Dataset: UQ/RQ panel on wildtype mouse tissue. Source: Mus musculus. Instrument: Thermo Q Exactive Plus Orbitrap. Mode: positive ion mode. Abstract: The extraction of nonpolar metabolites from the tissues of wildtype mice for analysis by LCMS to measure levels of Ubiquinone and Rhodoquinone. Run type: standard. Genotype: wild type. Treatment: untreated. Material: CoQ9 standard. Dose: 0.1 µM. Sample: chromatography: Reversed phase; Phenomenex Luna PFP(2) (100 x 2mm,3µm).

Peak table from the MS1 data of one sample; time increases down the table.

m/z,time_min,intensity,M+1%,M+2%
688.5,4.99,2.1e4,-,-
617.5,4.99,1.3e4,-,-
610.0,5.00,2.7e4,-,-
899.7,5.00,2.7e4,-,-
902.7,5.00,2.0e4,-,-
617.1,5.00,1.9e4,-,-
956.7,5.00,1.6e4,-,-
608.6,5.00,1.6e4,-,-
967.7,5.00,1.6e4,-,-
782.7,5.00,1.6e4,-,-
633.6,5.00,1.5e4,-,-
617.6,5.00,1.5e4,-,-
961.7,5.00,1.4e4,-,-
714.7,5.00,1.4e4,-,-
853.7,5.00,1.3e4,-,-
744.6,5.00,1.3e4,-,-
798.7,5.00,1.3e4,-,-
791.6,5.00,1.2e4,-,-
780.6,5.00,1.2e4,-,-
643.5,5.00,1.1e4,-,-
859.7,5.01,1.9e4,64,-
825.7,5.01,1.7e4,-,-
730.6,5.01,1.7e4,-,-
659.5,5.01,1.6e4,-,-
698.7,5.01,1.5e4,-,-
638.2,5.01,1.5e4,-,-
656.5,5.01,1.4e4,-,-
767.5,5.01,1.3e4,-,-
696.6,5.01,1.1e4,-,-
757.6,5.01,1.1e4,-,-
642.6,5.02,3.4e4,29,-
848.8,5.02,1.2e4,-,-
734.7,5.02,1.0e4,-,-
886.7,5.03,4.1e4,-,-
639.7,5.03,3.9e4,18,-
927.7,5.03,3.4e4,-,-
871.7,5.03,3.3e4,-,-
787.6,5.03,3.0e4,-,-
943.7,5.03,2.8e4,-,-
657.5,5.03,2.3e4,-,-
834.7,5.03,1.8e4,-,-
876.8,5.03,1.7e4,-,-
862.8,5.03,1.7e4,-,-
668.6,5.03,1.7e4,-,-
946.7,5.03,1.5e4,-,-
661.5,5.03,1.5e4,62,-
819.6,5.03,1.5e4,-,-
959.7,5.03,1.5e4,-,-
874.8,5.03,1.5e4,45,-
900.7,5.03,1.4e4,-,-
880.8,5.03,1.2e4,-,-
800.6,5.03,1.2e4,-,-
821.6,5.03,1.2e4,-,-
823.6,5.03,1.1e4,-,-
627.5,5.03,1.1e4,59,-
704.4,5.04,2.8e4,-,-
674.6,5.04,2.8e4,60,-
629.5,5.04,2.2e4,-,-
771.6,5.04,2.1e4,-,-
646.8,5.04,2.0e4,-,-
745.6,5.04,1.6e4,-,-
830.6,5.04,1.3e4,84,-
781.6,5.04,9.2e3,-,-
813.6,5.05,3.2e4,-,-
797.6,5.05,2.7e4,-,-
888.8,5.05,1.8e4,-,-
854.7,5.05,1.7e4,-,-
609.6,5.05,1.2e4,-,-
679.6,5.05,9.8e3,-,-
818.7,5.05,8.8e3,-,-
834.2,5.06,1.4e4,79,-
674.5,5.06,1.3e4,-,-
772.6,5.07,1.4e4,-,-
734.7,5.07,1.0e4,-,-
733.7,5.07,9.9e3,-,-
855.2,5.07,9.7e3,-,-
724.5,5.07,8.2e3,-,-
741.7,5.08,1.1e4,-,-
618.6,5.08,9.4e3,-,-
740.6,5.09,1.3e4,-,-
699.5,5.10,1.7e4,-,-
668.6,5.11,1.4e4,-,-
884.2,5.11,1.2e4,-,-
803.6,5.11,1.0e4,-,-
624.6,5.11,9.8e3,-,-
962.7,5.11,8.8e3,-,-
840.7,5.12,1.5e4,-,-
606.5,5.12,9.7e3,-,-
662.7,5.12,8.8e3,-,-
628.5,5.13,2.9e4,-,-
646.7,5.13,2.1e4,-,-
773.6,5.13,1.5e4,-,-
851.6,5.13,1.3e4,-,-
782.7,5.13,1.2e4,-,-
633.6,5.13,1.2e4,-,-
798.7,5.13,1.1e4,-,-
942.7,5.14,1.9e4,-,-
631.6,5.14,1.7e4,-,-
913.2,5.14,1.3e4,-,-
730.6,5.14,1.1e4,-,-
